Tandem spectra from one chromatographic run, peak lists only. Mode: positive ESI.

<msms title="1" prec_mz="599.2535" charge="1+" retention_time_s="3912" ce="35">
<mz_array>437.289 567.283 568.283 581.424</mz_array>
<intensity_array>6 100 16 3</intensity_array>
</msms>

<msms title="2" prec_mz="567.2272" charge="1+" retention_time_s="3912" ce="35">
<mz_array>257.269 289.259 333.284 419.262 436.399 437.289 491.256 523.363 549.351</mz_array>
<intensity_array>9 11 4 25 11 100 16 7 13</intensity_array>
</msms>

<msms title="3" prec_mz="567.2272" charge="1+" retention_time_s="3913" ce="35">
<mz_array>180.971 257.169 258.184 259.189 273.186 275.121 289.081 290.163 291.159 317.323 335.166 369.301 389.271 403.371 405.405 420.386 421.315 437.370 438.333 439.300 475.441 492.247 493.332 523.401 524.349 533.387 550.598 551.330</mz_array>
<intensity_array>7 7 5 24 12 10 6 6 13 13 6 7 9 19 14 28 77 25 76 91 11 13 35 5 6 8 43 100</intensity_array>
</msms>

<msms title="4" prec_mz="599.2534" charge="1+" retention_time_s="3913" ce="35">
<mz_array>437.375 491.352 567.225</mz_array>
<intensity_array>6 3 100</intensity_array>
</msms>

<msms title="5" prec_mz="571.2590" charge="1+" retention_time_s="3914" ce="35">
<mz_array>423.358 440.059 441.102 495.350 552.332 553.329</mz_array>
<intensity_array>100 3 11 8 5 4</intensity_array>
</msms>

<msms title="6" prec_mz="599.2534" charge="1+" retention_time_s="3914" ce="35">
<mz_array>437.213 491.311 567.232 568.308</mz_array>
<intensity_array>6 4 100 19</intensity_array>
</msms>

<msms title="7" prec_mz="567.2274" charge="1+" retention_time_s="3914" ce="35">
<mz_array>257.268 289.257 333.200 419.401 437.223 490.845 491.456 523.486 549.447</mz_array>
<intensity_array>8 9 5 33 100 4 12 10 11</intensity_array>
</msms>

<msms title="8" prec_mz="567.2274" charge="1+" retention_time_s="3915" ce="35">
<mz_array>181.158 241.122 257.200 259.212 269.177 273.147 275.217 291.264 317.301 335.229 369.207 389.423 403.312 405.360 419.381 420.373 421.310 437.480 438.261 439.290 465.283 475.248 492.285 493.282 524.402 525.350 550.338 551.306</mz_array>
<intensity_array>7 5 5 29 5 6 13 13 12 8 8 11 17 7 14 33 72 17 60 84 6 11 12 33 7 6 21 100</intensity_array>
</msms>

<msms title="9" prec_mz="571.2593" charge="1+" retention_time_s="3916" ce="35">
<mz_array>422.458 423.345 440.310 441.231 494.285 495.355 552.397 553.340</mz_array>
<intensity_array>16 100 8 9 3 9 9 6</intensity_array>
</msms>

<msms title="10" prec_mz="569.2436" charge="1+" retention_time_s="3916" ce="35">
<mz_array>235.171 259.211 273.144 275.253 277.174 291.192 293.337 317.306 335.296 369.293 389.247 403.356 405.263 419.212 420.373 421.303 437.403 438.280 439.267 465.211 475.190 492.524 493.342 523.345 524.299 533.362 550.306 551.341</mz_array>
<intensity_array>6 32 8 8 5 15 5 12 6 8 8 14 8 10 34 80 10 47 71 7 10 13 34 5 8 7 20 100</intensity_array>
</msms>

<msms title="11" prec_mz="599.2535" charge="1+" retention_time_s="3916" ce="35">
<mz_array>341.353 437.284 491.273 549.418 567.296 568.338</mz_array>
<intensity_array>5 9 6 6 100 19</intensity_array>
</msms>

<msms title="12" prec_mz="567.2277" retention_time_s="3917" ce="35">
<mz_array>257.208 289.218 333.139 419.240 437.196 491.263 523.371 549.311</mz_array>
<intensity_array>8 10 7 92 100 16 20 12</intensity_array>
</msms>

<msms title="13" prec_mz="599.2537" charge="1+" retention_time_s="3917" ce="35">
<mz_array>341.309 437.361 491.403 521.280 523.278 549.443 566.531 567.306 581.302</mz_array>
<intensity_array>6 11 9 3 3 8 16 100 4</intensity_array>
</msms>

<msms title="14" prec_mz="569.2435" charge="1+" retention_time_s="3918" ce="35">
<mz_array>181.084 185.117 259.280 273.166 275.265 277.231 291.263 317.345 335.289 369.155 389.432 403.335 405.374 419.306 420.310 421.282 437.158 438.303 439.328 475.401 492.279 493.286 523.331 524.327 525.440 533.206 550.445 551.352</mz_array>
<intensity_array>5 6 37 5 14 7 20 10 8 10 7 15 12 22 48 99 8 39 86 10 10 34 5 11 6 8 22 100</intensity_array>
</msms>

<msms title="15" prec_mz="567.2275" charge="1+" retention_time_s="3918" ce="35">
<mz_array>257.253 289.151 333.194 419.201 437.203 491.283 523.381 549.347</mz_array>
<intensity_array>5 6 7 100 69 14 17 9</intensity_array>
</msms>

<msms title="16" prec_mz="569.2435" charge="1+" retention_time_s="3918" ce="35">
<mz_array>259.251 260.173 421.437 422.438 423.334 439.449 440.433 441.319 494.423 495.369 552.377 553.411</mz_array>
<intensity_array>4 4 6 27 100 4 15 10 7 10 21 8</intensity_array>
</msms>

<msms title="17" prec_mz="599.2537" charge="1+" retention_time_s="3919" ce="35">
<mz_array>341.288 367.392 437.306 438.349 491.275 521.324 523.388 549.370 550.461 567.280 568.397 581.416</mz_array>
<intensity_array>9 3 12 3 12 3 4 10 4 100 26 4</intensity_array>
</msms>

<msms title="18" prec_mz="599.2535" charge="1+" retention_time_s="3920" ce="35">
<mz_array>341.371 367.278 437.261 463.371 490.689 491.392 521.392 549.395 566.462 567.310 581.348</mz_array>
<intensity_array>10 3 17 3 3 10 4 13 20 100 4</intensity_array>
</msms>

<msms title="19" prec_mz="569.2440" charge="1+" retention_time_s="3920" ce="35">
<mz_array>180.971 185.129 221.197 259.237 273.235 275.251 277.199 289.335 291.195 317.194 335.265 345.211 369.232 389.329 403.354 419.250 420.333 421.295 437.481 438.303 439.289 465.311 475.430 492.230 493.373 524.396 550.451 551.386</mz_array>
<intensity_array>7 6 5 35 6 11 9 5 19 10 10 5 13 9 12 19 72 100 7 30 69 10 7 7 39 10 18 94</intensity_array>
</msms>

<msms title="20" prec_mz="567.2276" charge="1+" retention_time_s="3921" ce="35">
<mz_array>289.215 333.179 419.236 437.264 491.417 523.469 549.453</mz_array>
<intensity_array>3 7 100 32 7 10 5</intensity_array>
</msms>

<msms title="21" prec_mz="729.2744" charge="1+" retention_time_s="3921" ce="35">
<mz_array>277.116 305.140 323.115 435.314 452.265 453.215 580.585 581.451 598.345 599.414 710.537 711.402</mz_array>
<intensity_array>12 9 14 4 4 18 9 48 15 100 3 7</intensity_array>
</msms>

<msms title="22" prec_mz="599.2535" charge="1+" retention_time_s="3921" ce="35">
<mz_array>341.254 367.297 437.296 438.351 491.242 492.328 521.320 549.399 567.288 568.404 581.442</mz_array>
<intensity_array>11 4 14 4 13 4 4 11 100 26 4</intensity_array>
</msms>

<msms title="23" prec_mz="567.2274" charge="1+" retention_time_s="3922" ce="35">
<mz_array>333.292 419.252 436.482 437.248 491.391 523.408 549.232</mz_array>
<intensity_array>5 100 5 24 6 9 5</intensity_array>
</msms>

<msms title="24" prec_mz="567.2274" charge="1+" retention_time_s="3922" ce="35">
<mz_array>171.007 185.014 231.126 259.269 273.114 275.225 277.180 291.182 317.331 335.248 369.246 389.258 403.295 405.305 419.274 420.296 421.290 437.348 438.297 439.354 465.337 475.403 492.420 493.405 505.412 524.395 550.311 551.324</mz_array>
<intensity_array>5 8 4 28 7 8 9 16 6 10 15 11 10 5 23 82 100 4 29 64 7 5 7 32 4 10 15 79</intensity_array>
</msms>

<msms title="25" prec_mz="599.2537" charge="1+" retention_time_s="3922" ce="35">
<mz_array>289.148 341.148 367.206 419.406 437.206 463.299 491.116 521.403 523.346 549.424 566.385 567.395 581.430</mz_array>
<intensity_array>4 13 4 4 23 5 20 4 5 14 13 100 5</intensity_array>
</msms>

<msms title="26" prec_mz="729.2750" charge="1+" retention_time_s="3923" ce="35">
<mz_array>277.165 305.228 323.183 452.195 453.267 535.454 580.355 581.466 598.410 599.391 711.353</mz_array>
<intensity_array>12 5 12 3 20 3 6 48 15 100 7</intensity_array>
</msms>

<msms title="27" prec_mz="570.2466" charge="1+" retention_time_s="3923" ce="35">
<mz_array>184.985 189.087 259.187 260.202 273.228 275.247 277.267 291.138 292.186 317.265 335.230 341.289 363.204 369.284 389.345 403.265 405.313 421.308 422.336 439.240 440.266 465.272 475.398 493.299 494.350 533.454 551.374 552.360</mz_array>
<intensity_array>10 5 30 5 6 8 7 17 6 5 8 5 5 16 17 8 6 92 25 69 14 12 7 25 8 6 100 29</intensity_array>
</msms>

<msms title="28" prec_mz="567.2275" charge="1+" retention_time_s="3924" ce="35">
<mz_array>333.183 419.239 437.128 491.371 523.467</mz_array>
<intensity_array>6 100 24 7 6</intensity_array>
</msms>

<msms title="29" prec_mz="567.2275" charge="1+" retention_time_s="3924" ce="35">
<mz_array>181.002 185.085 221.148 259.321 273.116 275.249 277.128 291.165 317.299 334.300 335.298 369.348 389.429 403.359 419.234 420.292 421.281 437.212 438.219 439.384 465.274 475.240 492.564 493.331 523.415 524.383 550.339 551.327</mz_array>
<intensity_array>5 8 4 26 6 6 7 18 6 4 9 12 11 9 24 86 100 6 28 52 12 5 10 24 7 7 15 81</intensity_array>
</msms>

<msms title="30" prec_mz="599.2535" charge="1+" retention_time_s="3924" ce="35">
<mz_array>289.227 341.264 367.335 419.271 437.345 463.278 490.723 491.402 521.228 523.252 548.783 549.411 566.462 567.333 581.330</mz_array>
<intensity_array>3 10 5 5 21 5 4 16 7 4 4 13 19 100 4</intensity_array>
</msms>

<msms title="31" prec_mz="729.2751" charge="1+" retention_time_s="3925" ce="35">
<mz_array>277.273 305.193 323.209 435.252 452.246 453.217 535.405 580.337 581.374 598.559 599.389 710.642 711.430</mz_array>
<intensity_array>12 7 14 4 4 19 3 7 47 19 100 4 7</intensity_array>
</msms>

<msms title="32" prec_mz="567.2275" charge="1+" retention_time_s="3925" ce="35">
<mz_array>291.280 333.204 419.275 420.271 437.189 438.276 491.284 523.359 549.340</mz_array>
<intensity_array>3 6 100 24 24 5 6 5 4</intensity_array>
</msms>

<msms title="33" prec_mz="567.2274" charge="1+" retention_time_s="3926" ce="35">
<mz_array>333.323 419.221 437.128 491.383 523.515</mz_array>
<intensity_array>5 100 21 5 4</intensity_array>
</msms>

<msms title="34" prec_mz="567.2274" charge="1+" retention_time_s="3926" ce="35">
<mz_array>185.101 221.115 259.166 273.161 275.198 277.197 291.156 317.139 334.068 335.200 341.348 369.245 389.413 403.387 419.418 420.308 421.284 437.218 438.201 439.297 465.441 475.310 492.339 493.230 523.345 524.361 550.475 551.331</mz_array>
<intensity_array>8 5 24 6 6 4 21 5 3 5 3 15 15 7 25 80 100 3 24 49 8 5 7 26 5 6 16 71</intensity_array>
</msms>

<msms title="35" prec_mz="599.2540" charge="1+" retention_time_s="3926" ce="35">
<mz_array>289.263 340.776 341.405 367.171 419.239 437.249 463.403 491.174 521.362 523.387 549.491 566.479 567.333 581.314</mz_array>
<intensity_array>5 4 9 4 5 21 4 26 7 4 16 18 100 5</intensity_array>
</msms>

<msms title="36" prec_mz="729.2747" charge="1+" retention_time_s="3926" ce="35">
<mz_array>277.315 305.108 323.239 435.389 452.173 453.243 535.437 580.462 581.421 598.545 599.406 711.513</mz_array>
<intensity_array>11 9 12 5 4 17 4 10 48 20 100 8</intensity_array>
</msms>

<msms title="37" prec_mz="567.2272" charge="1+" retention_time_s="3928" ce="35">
<mz_array>333.223 419.304 436.701 437.310 491.366 523.359 549.306</mz_array>
<intensity_array>7 100 6 16 5 5 3</intensity_array>
</msms>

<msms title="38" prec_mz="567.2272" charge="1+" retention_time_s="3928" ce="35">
<mz_array>185.087 221.090 259.179 273.185 277.234 279.313 291.301 317.243 334.229 335.226 369.291 389.249 403.294 419.274 420.308 421.275 437.107 438.217 439.298 447.227 465.273 475.391 492.547 493.323 523.283 533.326 550.266 551.348</mz_array>
<intensity_array>10 7 28 7 4 4 20 5 7 5 18 17 10 23 93 100 6 24 48 5 13 7 11 25 7 5 13 86</intensity_array>
</msms>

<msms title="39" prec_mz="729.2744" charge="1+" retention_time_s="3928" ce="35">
<mz_array>277.165 305.140 322.321 323.187 435.254 452.165 453.331 535.470 580.411 581.412 598.498 599.445 710.605 711.384</mz_array>
<intensity_array>11 8 4 13 5 6 21 3 7 53 17 100 3 10</intensity_array>
</msms>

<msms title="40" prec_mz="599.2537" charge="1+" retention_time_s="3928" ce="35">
<mz_array>289.184 341.200 367.379 419.256 437.279 463.266 490.819 491.445 521.243 523.414 549.460 566.468 567.309 581.531</mz_array>
<intensity_array>4 11 3 6 20 4 8 18 7 4 13 20 100 4</intensity_array>
</msms>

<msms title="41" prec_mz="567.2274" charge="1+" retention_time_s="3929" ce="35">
<mz_array>333.084 419.300 436.688 437.293 491.413 523.512</mz_array>
<intensity_array>6 100 7 16 8 3</intensity_array>
</msms>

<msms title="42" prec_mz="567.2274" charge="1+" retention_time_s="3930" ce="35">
<mz_array>185.082 221.128 259.210 273.250 275.158 277.135 279.216 291.204 335.246 341.299 369.277 389.366 403.284 405.367 419.262 420.313 421.272 438.342 439.323 465.405 475.362 492.270 493.362 523.420 524.488 533.445 550.439 551.359</mz_array>
<intensity_array>13 6 21 6 8 5 4 24 7 4 18 19 9 6 20 76 100 23 46 10 5 7 27 5 4 5 15 72</intensity_array>
</msms>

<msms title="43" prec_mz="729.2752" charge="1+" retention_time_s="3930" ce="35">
<mz_array>277.246 305.158 323.195 435.287 452.499 453.318 580.406 581.375 598.520 599.487 711.376</mz_array>
<intensity_array>10 7 13 5 5 18 7 43 15 100 8</intensity_array>
</msms>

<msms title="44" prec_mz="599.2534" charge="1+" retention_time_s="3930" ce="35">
<mz_array>289.153 341.336 367.340 419.280 437.332 463.200 469.311 491.202 521.262 523.438 549.426 566.573 567.290 581.343</mz_array>
<intensity_array>4 10 3 5 23 5 3 27 7 6 13 23 100 6</intensity_array>
</msms>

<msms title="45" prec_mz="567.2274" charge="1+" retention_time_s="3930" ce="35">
<mz_array>333.121 419.308 420.274 437.230 438.347 491.251 523.375 549.265 550.416</mz_array>
<intensity_array>6 100 27 20 5 8 4 4 4</intensity_array>
</msms>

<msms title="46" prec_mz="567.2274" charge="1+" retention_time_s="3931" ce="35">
<mz_array>185.051 221.185 259.209 273.195 275.139 279.171 291.286 317.312 335.353 368.771 369.405 389.309 403.305 419.215 420.294 421.367 437.368 438.295 439.319 447.425 465.360 492.421 493.364 523.330 524.348 533.400 550.259 551.359</mz_array>
<intensity_array>9 5 24 6 5 5 21 5 5 8 19 19 10 20 75 100 6 22 52 4 15 14 31 5 4 4 9 88</intensity_array>
</msms>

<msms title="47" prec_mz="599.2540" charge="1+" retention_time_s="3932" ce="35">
<mz_array>289.205 341.358 367.309 419.309 436.780 437.445 463.302 469.360 490.590 491.298 521.355 523.352 549.296 566.258 567.273 580.466 581.373</mz_array>
<intensity_array>4 10 4 5 7 19 4 3 5 20 5 4 13 13 100 3 5</intensity_array>
</msms>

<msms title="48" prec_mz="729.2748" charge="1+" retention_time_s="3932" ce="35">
<mz_array>277.293 305.243 322.278 323.198 435.331 453.200 580.602 581.403 598.589 599.411 711.395</mz_array>
<intensity_array>12 7 4 14 4 20 8 45 20 100 10</intensity_array>
</msms>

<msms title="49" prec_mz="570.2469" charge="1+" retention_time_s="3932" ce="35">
<mz_array>185.103 221.093 259.227 260.170 273.228 275.175 277.236 291.181 292.292 335.345 341.307 369.287 370.390 389.330 403.320 405.316 421.251 422.356 439.268 440.371 465.281 466.329 475.353 493.282 494.337 523.308 551.313 552.338</mz_array>
<intensity_array>12 6 24 5 7 5 6 15 8 5 5 26 5 23 12 5 100 31 56 12 12 5 5 35 10 5 93 31</intensity_array>
</msms>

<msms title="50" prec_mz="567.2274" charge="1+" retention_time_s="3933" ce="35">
<mz_array>333.185 419.296 437.284 491.312 523.309 549.405</mz_array>
<intensity_array>8 100 19 12 5 4</intensity_array>
</msms>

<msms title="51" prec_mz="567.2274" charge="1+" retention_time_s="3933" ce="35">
<mz_array>185.008 189.171 259.143 273.248 275.180 277.148 279.266 291.245 317.294 335.331 341.337 369.329 389.321 403.288 405.240 419.300 420.348 421.303 437.362 438.243 439.293 465.270 475.390 492.190 493.222 523.232 550.558 551.373</mz_array>
<intensity_array>12 5 21 7 5 5 5 26 6 8 5 21 17 13 5 16 77 100 5 20 53 14 7 14 34 6 21 97</intensity_array>
</msms>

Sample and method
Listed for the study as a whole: Petroselinum crispum, blank sample
Instrument: LTQ-FT (Thermo Fisher Scientific)
Sample: organism: Petroselinum crispum; tissue: root; cultivar: Paramount; treatment: cultivation shelf grown, 15N labeled
Data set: LC-MS analysis of parsley
Accession: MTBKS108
